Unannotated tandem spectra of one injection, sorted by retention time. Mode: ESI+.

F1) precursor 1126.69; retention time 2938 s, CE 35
1068.65:100 1067.71:83 1108.62:29 1107.63:20 1066.77:14 997.60:7 996.62:7 1040.61:4 1098.62:4 1039.68:3

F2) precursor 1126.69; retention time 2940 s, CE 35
1067.73:100 1068.63:83 1067.12:41 1107.64:31 1108.65:23 996.61:8 997.59:5 1097.58:5 1039.63:5 1040.65:4 1098.65:3

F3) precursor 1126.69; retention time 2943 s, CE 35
1067.64:100 1068.64:73 1107.72:23 1108.68:21 1066.82:14 996.63:7 997.68:4 1097.67:4 1039.69:4 1107.11:3 1098.73:3

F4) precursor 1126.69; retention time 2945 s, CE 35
1067.69:100 1068.63:76 1107.64:26 1108.64:22 1066.93:15 996.64:8 1097.63:5 997.69:5 1039.66:4 1066.07:3

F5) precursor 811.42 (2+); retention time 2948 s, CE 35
736.64:100 680.11:50 788.18:19 1164.53:15 737.50:13 722.68:13 666.16:12 1165.57:11 681.01:10 793.20:7 1065.47:6 801.77:6 1221.55:5 794.09:5

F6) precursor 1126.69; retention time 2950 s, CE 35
1067.73:100 1068.63:71 1067.11:38 1107.65:31 1108.64:20 996.64:8 1097.58:5 1039.66:4 997.63:4

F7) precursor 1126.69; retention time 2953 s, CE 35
1068.61:100 1067.65:88 1108.66:27 1107.65:22 1066.56:11 996.77:8 997.65:5 1040.68:4 1098.70:4 1039.65:3 1097.74:3

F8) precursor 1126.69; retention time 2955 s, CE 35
1067.73:100 1068.62:88 1067.10:41 1107.66:31 1108.68:25 996.63:8 997.59:5 1039.66:5 1097.56:5 1098.66:4 1040.65:4 995.82:3

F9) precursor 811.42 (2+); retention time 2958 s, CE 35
736.68:100 680.16:56 737.47:23 788.23:19 1165.55:15 666.19:15 681.03:14 722.72:14 1164.53:12 793.24:8 1222.57:6 1065.44:6 1066.49:6 794.02:5

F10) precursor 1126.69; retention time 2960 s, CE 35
1068.62:100 1067.63:86 1108.64:29 1107.59:21 1066.58:10 996.62:6 997.70:6 1040.64:4 1098.68:4 1039.62:3

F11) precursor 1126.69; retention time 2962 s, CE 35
1068.63:100 1067.66:52 1108.65:29 1107.60:12 1066.75:9 997.70:6 996.60:5 1098.65:4

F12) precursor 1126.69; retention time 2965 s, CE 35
1067.58:100 1068.64:75 1108.64:23 1107.63:23 996.64:7 997.72:4 1039.63:4 1098.72:3 1097.58:3

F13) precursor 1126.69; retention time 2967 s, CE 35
1068.68:100 1067.77:88 1108.64:32 1107.59:19 1066.78:15 997.65:7 996.71:6 1098.66:5 1040.65:4 1039.67:4

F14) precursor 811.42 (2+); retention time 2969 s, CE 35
736.68:100 680.51:34 679.82:23 788.17:16 737.51:15 1164.53:14 666.10:12 722.68:11 1165.57:11 793.27:7 1065.47:6 1221.54:6 1222.57:5 789.00:5

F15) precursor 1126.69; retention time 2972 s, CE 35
1067.68:100 1068.63:72 1107.64:25 1108.66:20 1066.87:16 996.64:7 997.62:5 1039.66:4 1097.70:4

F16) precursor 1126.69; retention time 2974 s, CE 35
1067.68:100 1068.62:90 1107.63:27 1108.67:26 1066.88:18 996.63:8 997.60:5 1039.68:4 1097.66:4 1040.63:3 1098.66:3

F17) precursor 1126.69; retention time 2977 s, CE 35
1067.66:100 1068.62:93 1108.65:25 1107.64:25 1066.88:19 996.63:8 997.63:5 1097.65:4 1040.62:4 1039.67:4 1098.74:4

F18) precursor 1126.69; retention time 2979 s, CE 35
1067.58:100 1068.64:70 1107.63:21 1108.66:20 996.66:7 997.60:4 1098.67:3

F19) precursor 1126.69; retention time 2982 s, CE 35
1068.64:100 1067.69:74 1108.66:28 1107.62:16 1066.55:9 997.59:7 996.64:6 1040.66:4 1098.76:4

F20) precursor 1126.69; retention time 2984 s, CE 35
1067.59:100 1068.64:91 1108.63:26 1107.67:19 996.72:6 997.72:5 1098.74:4 1040.66:3 1097.58:3

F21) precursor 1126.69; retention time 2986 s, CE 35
1067.59:100 1068.65:68 1107.63:22 1108.66:19 996.65:6 997.62:4 1097.65:3 1039.67:3

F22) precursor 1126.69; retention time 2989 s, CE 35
1068.65:100 1067.70:75 1108.62:29 1107.60:17 1066.79:14 997.63:7 996.60:6 1040.67:4 1098.69:4 1097.66:3

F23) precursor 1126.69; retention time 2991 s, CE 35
1068.60:100 1067.67:89 1108.66:26 1107.65:24 1066.82:18 996.63:7 997.57:7 1040.69:4 1097.65:4 1098.67:3 1039.59:3

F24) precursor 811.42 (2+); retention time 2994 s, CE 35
736.70:100 680.13:48 737.54:19 788.57:16 722.74:14 1164.58:12 666.16:12 1165.57:11 680.98:10 787.86:6 793.26:6 1221.54:6 1222.56:5 801.69:5

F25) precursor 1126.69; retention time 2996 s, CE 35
1067.58:100 1068.65:61 1107.66:24 1108.65:18 996.65:6 997.62:4 1097.70:3

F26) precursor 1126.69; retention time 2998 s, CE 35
1068.61:100 1067.66:73 1108.63:29 1107.67:16 1066.69:12 996.66:6 997.66:6 1098.69:4 1040.65:4

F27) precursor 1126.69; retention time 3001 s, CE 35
1068.63:100 1067.66:76 1108.64:27 1107.60:20 1066.87:13 997.72:6 996.63:6 1098.77:4 1040.71:4 1039.79:3

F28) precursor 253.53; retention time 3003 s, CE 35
226.15:100 225.02:98 190.16:89 215.88:40 162.04:34 211.86:27 235.10:26 180.29:22 86.03:17 222.00:14 188.77:13 148.13:11 174.17:10 210.14:10

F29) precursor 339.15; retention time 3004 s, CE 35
225.27:100 304.28:79 330.48:52 311.21:44 282.94:34 334.13:32 254.11:32 198.01:29 226.29:28 210.81:27 321.20:26 324.09:26 277.24:20 241.22:19

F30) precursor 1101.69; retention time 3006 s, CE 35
665.29:100 647.29:28 1083.59:27 485.27:16 1043.50:16 607.25:11 486.28:8 970.54:6 891.42:6 892.35:6 339.30:5 504.37:5 632.40:4 988.39:3

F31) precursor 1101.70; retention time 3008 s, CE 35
665.27:100 1083.53:32 647.31:25 1043.47:22 485.33:18 607.33:9 486.34:8 891.41:8 892.45:6 970.47:6 339.18:5 988.60:4 504.19:4 598.38:3

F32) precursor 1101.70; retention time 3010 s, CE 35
665.31:100 1083.57:31 647.36:29 485.32:18 1043.39:18 607.30:10 486.23:8 339.17:7 891.35:7 892.32:6 970.43:6 632.43:4 504.41:4 988.51:3

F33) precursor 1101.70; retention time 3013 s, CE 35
665.29:100 647.28:30 1083.66:29 1043.35:22 485.32:19 607.40:12 892.26:7 891.31:6 486.25:6 339.11:5 970.41:4 632.32:4 504.30:4 514.32:3

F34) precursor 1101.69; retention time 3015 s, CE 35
665.28:100 647.29:28 1083.59:28 485.33:17 1043.46:17 607.28:10 486.26:7 891.39:6 892.39:6 339.23:5 504.32:5 970.55:4 632.25:4 988.56:3

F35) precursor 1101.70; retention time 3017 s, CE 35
665.27:100 647.29:32 1083.62:26 1043.49:17 485.32:16 607.25:11 486.34:8 892.42:7 339.26:6 891.40:5 504.28:5 970.43:4 988.64:4 745.34:4

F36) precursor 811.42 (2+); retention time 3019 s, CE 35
736.66:100 680.15:55 737.48:24 788.21:18 1165.55:14 1164.52:13 723.08:10 681.05:9 666.49:9 793.22:7 1222.55:6 665.87:6 788.98:6 794.08:6

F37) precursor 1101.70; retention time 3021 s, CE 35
665.35:100 1083.57:29 647.30:27 1043.36:20 485.32:18 607.25:11 486.29:8 339.27:6 892.43:6 970.58:5 891.36:5 988.47:5 504.37:4 632.41:3

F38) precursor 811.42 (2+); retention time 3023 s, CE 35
736.68:100 680.18:56 737.53:20 788.24:18 1164.55:15 1165.54:14 666.19:12 723.10:11 681.04:10 722.41:6 1222.58:6 1065.48:6 793.18:6 1066.48:6

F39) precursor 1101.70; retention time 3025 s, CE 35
665.28:100 1083.56:31 647.42:27 485.33:17 1043.53:17 607.29:10 486.37:7 891.44:6 892.37:6 970.48:5 339.17:5 988.45:4 504.33:4 745.28:4

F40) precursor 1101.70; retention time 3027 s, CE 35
665.31:100 1083.55:29 647.32:27 1043.38:19 485.29:17 607.29:10 486.32:7 891.41:7 970.44:5 339.24:5 892.39:5 504.33:4 988.47:4 632.25:4

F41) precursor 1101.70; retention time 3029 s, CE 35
665.31:100 647.26:29 1083.57:28 1043.38:19 485.28:18 607.30:10 486.22:8 891.40:7 339.22:5 970.59:5 892.44:5 504.26:4 988.44:4 632.33:4

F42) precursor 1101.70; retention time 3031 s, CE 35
665.28:100 1083.54:30 647.29:27 485.31:15 1043.55:15 607.38:10 486.20:7 891.39:7 892.43:6 339.23:6 970.43:5 504.36:5 988.52:5 632.29:3

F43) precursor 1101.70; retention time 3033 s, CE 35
665.26:100 1083.65:30 647.28:27 1043.47:19 485.38:17 607.37:8 339.19:7 891.39:6 486.38:6 892.39:5 970.47:4 988.53:4 514.26:4 504.29:4

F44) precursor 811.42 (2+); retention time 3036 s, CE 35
736.72:100 680.17:51 737.51:17 788.26:17 722.77:14 1165.56:14 1164.50:12 680.99:12 666.55:10 1066.51:7 794.10:7 801.80:6 1222.58:6 793.30:6

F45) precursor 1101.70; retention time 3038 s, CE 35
665.34:100 1083.61:34 647.30:26 1043.51:16 485.31:16 607.26:12 486.19:8 892.40:8 514.24:6 339.19:6 891.33:5 504.36:5 970.33:5 988.43:4

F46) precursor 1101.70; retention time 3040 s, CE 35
665.32:100 1083.57:28 647.29:26 1043.46:17 485.29:17 607.29:11 486.29:7 891.38:7 892.47:7 339.28:5 970.52:5 504.37:5 988.42:4 514.29:3

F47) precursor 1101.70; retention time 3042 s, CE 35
665.28:100 1083.56:32 647.30:31 485.29:19 1043.42:18 486.29:10 607.40:9 891.37:7 892.39:7 339.18:5 970.53:5 988.55:5 504.29:5 745.32:4

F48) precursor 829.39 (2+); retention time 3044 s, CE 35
583.37:100 1058.36:37 710.06:31 797.63:25 1075.34:23 584.38:17 811.71:16 812.50:15 1059.35:12 701.11:12 1057.33:12 808.61:10 820.76:9 680.38:9

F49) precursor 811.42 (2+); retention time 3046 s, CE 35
736.73:100 680.24:47 737.58:24 788.26:14 1165.52:14 722.74:12 666.63:12 1164.51:11 793.67:9 681.05:9 789.05:8 1222.57:7 1221.59:6 801.84:6

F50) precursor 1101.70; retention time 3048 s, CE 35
665.30:100 1083.68:29 647.32:28 1043.42:19 485.32:18 607.31:11 486.30:8 891.41:7 892.38:6 339.19:6 970.44:5 504.39:5 632.38:4 745.38:4

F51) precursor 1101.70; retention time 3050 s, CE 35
665.30:100 1083.59:29 647.29:27 1043.43:20 485.30:16 607.34:11 486.31:7 891.42:7 892.41:6 339.14:6 632.40:4 504.33:4 988.44:4 391.25:3

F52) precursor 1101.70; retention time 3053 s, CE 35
665.30:100 647.30:30 1083.57:29 1043.49:18 485.30:17 607.29:9 486.34:8 891.43:7 892.36:7 339.23:5 970.52:4 504.27:4 391.32:3 988.54:3

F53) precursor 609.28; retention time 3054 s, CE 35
448.22:100 397.28:73 577.28:19 436.23:13 195.13:11 365.27:11 368.22:9 236.14:6 396.42:4

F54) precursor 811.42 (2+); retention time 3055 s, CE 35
736.67:100 680.14:52 788.18:17 1164.49:14 737.51:14 722.69:12 1165.55:12 666.57:8 681.05:7 1065.47:7 665.91:6 1222.56:5 801.69:5 1221.52:5

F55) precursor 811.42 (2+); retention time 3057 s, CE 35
736.67:100 680.55:40 679.86:22 788.24:19 737.50:17 722.78:15 1164.52:15 666.19:14 1165.53:13 1065.47:7 793.21:6 1221.55:6 794.03:6 801.72:5

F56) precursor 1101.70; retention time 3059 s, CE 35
665.27:100 647.39:29 1083.66:29 1043.38:19 485.29:18 607.40:9 486.32:7 891.38:7 892.45:6 339.18:6 970.52:5 504.22:4 988.47:3 632.38:3

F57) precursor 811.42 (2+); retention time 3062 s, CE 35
736.66:100 680.55:34 679.82:24 737.46:20 788.20:18 1164.53:14 666.16:13 722.75:13 1165.54:12 793.66:8 1065.47:6 1221.58:6 1222.58:5 802.06:5

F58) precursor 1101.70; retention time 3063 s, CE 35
665.37:100 1083.66:29 647.30:29 485.32:20 1043.37:17 607.30:11 486.33:8 891.37:8 892.34:6 970.48:6 339.25:5 504.29:4 988.46:4 632.41:4

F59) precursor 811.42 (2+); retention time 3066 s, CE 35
736.75:100 680.17:50 737.54:18 1165.58:16 788.56:15 1164.54:15 681.00:14 666.17:11 722.78:10 793.60:8 1222.64:7 1065.47:6 787.88:6 1066.47:5

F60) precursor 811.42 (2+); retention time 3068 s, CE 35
736.63:100 680.13:49 737.44:19 788.20:17 1164.55:14 722.70:13 666.13:12 1165.57:12 680.98:9 793.19:8 1065.47:6 1221.57:6 728.16:6 1066.52:5

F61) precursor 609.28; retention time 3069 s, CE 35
448.20:100 397.23:87 577.29:21 436.23:13 195.06:13 365.25:11 368.19:9 236.23:7 434.24:3

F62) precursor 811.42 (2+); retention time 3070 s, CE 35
736.91:100 736.30:70 680.51:65 679.85:35 737.54:33 788.22:28 1165.53:25 666.23:25 1164.52:22 722.77:21 789.01:13 793.26:12 1222.56:11 1065.47:11

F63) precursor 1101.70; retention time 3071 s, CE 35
665.27:100 1083.65:27 647.33:27 1043.50:18 485.35:18 607.31:10 486.35:8 891.43:7 339.18:6 504.32:6 892.55:5 970.56:5 632.38:5 745.20:4

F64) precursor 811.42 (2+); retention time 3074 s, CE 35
737.03:100 680.22:62 736.39:30 1165.56:19 722.78:15 788.29:15 1164.60:13 666.18:13 681.07:11 793.33:9 1066.46:8 1222.62:7 788.93:6 1065.44:6

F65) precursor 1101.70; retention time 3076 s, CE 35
665.28:100 1083.62:31 647.31:29 1043.49:19 485.30:19 607.25:10 486.31:8 891.42:7 892.47:6 970.41:6 339.15:6 504.32:4 745.29:4 514.31:3

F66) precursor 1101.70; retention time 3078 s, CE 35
665.37:100 1083.69:32 647.28:31 1043.38:20 485.27:16 607.41:9 891.36:8 486.31:7 892.41:6 339.23:5 504.36:4 970.49:4 834.33:4 372.29:4

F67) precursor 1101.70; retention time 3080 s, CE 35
665.31:100 1083.66:31 647.36:29 485.34:19 1043.45:19 607.27:9 891.41:8 486.33:7 339.15:6 892.36:6 970.42:5 504.32:5 988.54:5 632.27:4

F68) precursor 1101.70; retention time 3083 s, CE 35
665.29:100 1083.55:28 647.34:25 1043.47:18 485.27:18 607.34:9 486.33:7 891.44:6 892.41:6 970.47:4 504.24:4 339.22:4 745.31:3 514.33:3

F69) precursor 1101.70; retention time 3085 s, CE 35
665.27:100 1083.53:32 647.32:29 1043.41:20 485.31:19 486.32:9 607.24:8 891.41:8 892.41:8 970.49:5 339.21:5 504.18:5 988.36:4 514.25:4

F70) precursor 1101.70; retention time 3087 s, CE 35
665.29:100 1083.60:31 647.35:28 1043.51:20 485.28:14 607.41:9 891.41:7 486.24:7 892.48:7 339.16:6 970.50:5 391.29:4 504.41:4 745.47:4

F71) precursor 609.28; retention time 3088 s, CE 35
448.22:100 397.18:90 577.30:18 195.11:14 436.17:12 365.17:12 368.30:10 236.18:6

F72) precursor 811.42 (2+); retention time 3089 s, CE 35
736.65:100 680.13:51 737.47:24 788.23:19 1164.46:15 666.18:14 722.73:14 1165.55:13 680.98:12 793.69:9 801.89:7 1065.51:6 1066.47:6 1222.58:6

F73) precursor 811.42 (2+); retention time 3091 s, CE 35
736.65:100 680.13:52 788.18:18 1164.55:15 722.69:14 737.49:14 666.14:14 1165.59:11 793.61:8 681.04:7 1221.57:7 1065.54:6 727.81:5 1222.58:5

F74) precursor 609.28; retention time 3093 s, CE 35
448.21:100 397.26:82 577.24:22 436.15:13 195.15:13 365.18:13 368.19:10 396.43:8 236.14:7

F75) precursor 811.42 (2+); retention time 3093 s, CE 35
736.68:100 680.55:39 679.85:22 737.53:18 788.20:17 666.19:14 1164.54:14 722.75:14 1165.53:13 793.26:7 801.86:7 1221.56:6 788.98:6 1065.47:6

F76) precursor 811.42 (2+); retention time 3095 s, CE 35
736.66:100 680.52:34 679.82:25 788.14:17 737.51:16 1164.53:15 722.69:14 666.11:13 1165.55:12 1065.52:7 793.20:7 801.75:6 1221.58:6 1222.56:5

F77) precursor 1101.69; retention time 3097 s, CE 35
665.27:100 1083.59:32 647.32:30 485.34:19 1043.41:17 607.32:10 486.28:9 891.45:7 892.38:6 339.24:6 970.42:6 504.21:5 988.45:5 632.33:4

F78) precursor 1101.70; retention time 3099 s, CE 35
665.30:100 647.28:29 1083.70:27 1043.42:21 485.32:18 607.27:9 486.37:7 891.39:7 970.50:6 339.24:6 504.33:5 892.38:5 514.23:4 988.39:4

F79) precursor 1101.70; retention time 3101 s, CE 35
665.26:100 647.30:34 1083.57:29 1043.41:21 485.30:16 607.33:9 486.35:9 891.41:8 892.42:6 970.38:6 339.27:5 988.48:5 504.31:4 391.27:3

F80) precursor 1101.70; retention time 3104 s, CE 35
665.29:100 1083.57:31 647.38:27 1043.45:19 485.31:17 607.33:10 486.32:8 891.41:7 892.47:6 970.54:6 339.23:4 504.21:4 632.35:4 988.55:3

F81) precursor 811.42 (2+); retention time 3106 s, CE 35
736.64:100 680.51:35 679.85:24 737.48:23 788.23:20 666.12:14 1164.52:14 1165.54:13 722.68:13 793.66:8 1065.46:8 1221.52:6 1222.59:5 801.77:5

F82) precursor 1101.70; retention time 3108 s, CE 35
665.28:100 1083.56:30 647.28:29 1043.39:17 485.28:16 607.25:10 486.25:8 891.48:7 892.39:7 339.26:7 988.44:5 504.22:5 970.48:4 745.35:4

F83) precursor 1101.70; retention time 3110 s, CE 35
665.29:100 1083.65:30 647.31:29 485.29:18 1043.40:17 607.36:10 486.34:7 891.44:7 892.43:6 339.26:6 970.44:5 988.45:5 504.38:4 514.34:3

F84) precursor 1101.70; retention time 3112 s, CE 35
665.27:100 1083.65:30 647.31:26 485.31:17 1043.46:17 607.29:9 486.25:7 891.39:7 892.32:6 339.23:6 970.53:5 504.22:4 988.49:4 391.31:3

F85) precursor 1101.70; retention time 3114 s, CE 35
665.27:100 1083.65:31 647.36:27 1043.47:19 485.28:18 607.37:9 486.20:8 970.44:6 339.26:5 892.40:5 891.37:5 504.26:4 988.53:4 632.53:3

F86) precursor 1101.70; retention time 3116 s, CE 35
665.32:100 1083.58:30 647.38:29 1043.45:22 485.28:17 607.33:11 486.33:8 892.42:6 339.31:6 988.46:5 891.36:5 504.26:5 391.14:3 970.56:3

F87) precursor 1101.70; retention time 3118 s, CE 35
665.31:100 1083.59:32 647.29:28 1043.38:20 485.33:16 607.31:8 486.31:7 892.33:6 339.25:5 891.37:5 504.26:5 988.50:5 970.43:4 834.33:4

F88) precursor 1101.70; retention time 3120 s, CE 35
665.28:100 1083.55:31 647.37:30 485.31:18 1043.48:18 607.35:11 486.30:8 891.41:7 892.38:6 970.52:5 339.18:5 504.26:4 632.40:4 988.54:4

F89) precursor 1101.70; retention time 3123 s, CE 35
665.27:100 1083.66:31 647.31:27 485.34:18 1043.38:17 607.32:11 486.29:9 339.19:6 891.40:6 892.35:5 504.26:5 970.38:4 988.44:4 745.25:4

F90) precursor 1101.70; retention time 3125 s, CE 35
665.29:100 1083.65:29 647.27:28 485.29:19 1043.41:18 607.39:11 891.37:7 486.24:6 892.43:6 339.23:6 970.47:5 988.49:4 632.30:4 504.29:4

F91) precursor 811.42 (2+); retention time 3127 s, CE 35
736.72:100 680.18:49 737.53:18 788.59:17 722.80:15 666.14:14 1165.58:14 680.98:13 1164.56:13 801.99:8 1222.61:7 793.28:6 1066.52:6 787.90:6

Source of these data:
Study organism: Jatropha curcas
Instrument: LTQ-FT (Thermo Fisher Scientific)
Sample: organism: Jatropha curcas; isolate: KDRI2022_MSR1_SSP003; tissue: leaf
Dataset: Jatropha curcas leaf metabolite analysis
Repository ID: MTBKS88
